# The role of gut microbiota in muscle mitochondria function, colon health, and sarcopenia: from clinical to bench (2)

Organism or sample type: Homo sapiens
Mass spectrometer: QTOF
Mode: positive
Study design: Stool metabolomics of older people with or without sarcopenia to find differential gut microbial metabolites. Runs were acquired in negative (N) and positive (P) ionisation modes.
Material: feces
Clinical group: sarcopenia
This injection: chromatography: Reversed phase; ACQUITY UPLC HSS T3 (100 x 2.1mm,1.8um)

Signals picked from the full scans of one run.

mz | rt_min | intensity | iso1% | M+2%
623.313 | 8.35 | 2.3e5 | 33 | 4
112.076 | 8.35 | 3.3e3 | - | -
141.070 | 8.35 | 2.3e3 | - | -
645.295 | 8.36 | 1.9e5 | 32 | 4
956.444 | 8.36 | 1.3e4 | 47 | 11
334.142 | 8.37 | 6.3e4 | 12 | 1
627.343 | 8.39 | 8.7e4 | 29 | 4
649.325 | 8.39 | 5.0e4 | 30 | 5
316.192 | 8.40 | 2.8e5 | 15 | 1
631.375 | 8.40 | 1.7e5 | 31 | 4
338.173 | 8.40 | 7.9e4 | 11 | 1
653.355 | 8.40 | 2.0e4 | 29 | 5
135.044 | 8.40 | 3.3e3 | - | -
354.146 | 8.40 | 2.1e3 | 21 | -
98.975 | 8.44 | 5.5e3 | - | -
643.373 | 8.44 | 3.2e3 | 42 | -
328.191 | 8.46 | 3.5e4 | 13 | 2
639.341 | 8.46 | 2.5e3 | 43 | -
350.173 | 8.47 | 7.2e3 | 18 | -
454.292 | 8.48 | 3.4e3 | 19 | -
375.250 | 8.51 | 5.0e3 | 20 | -
317.247 | 8.51 | 2.0e3 | 20 | -
583.279 | 8.53 | 6.5e3 | 29 | 5
571.280 | 8.54 | 3.2e4 | 24 | 4
593.261 | 8.54 | 8.0e3 | 25 | 6
557.264 | 8.54 | 5.4e3 | 26 | 5
224.201 | 8.54 | 5.2e3 | 16 | -
433.256 | 8.59 | 1.6e4 | 17 | -
333.242 | 8.59 | 2.8e3 | 23 | -
286.144 | 8.61 | 6.7e3 | - | -
375.250 | 8.62 | 3.0e3 | 21 | -
223.169 | 8.63 | 1.6e4 | 11 | -
597.296 | 8.68 | 3.3e4 | 27 | 4
476.274 | 8.68 | 6.7e3 | 17 | -
454.293 | 8.68 | 2.8e4 | 15 | 2
619.277 | 8.69 | 3.7e3 | 37 | -
417.261 | 8.72 | 9.8e3 | 18 | -
340.191 | 8.73 | 4.4e3 | - | -
330.207 | 8.74 | 1.0e5 | 13 | 1
659.405 | 8.74 | 1.2e4 | 34 | 6
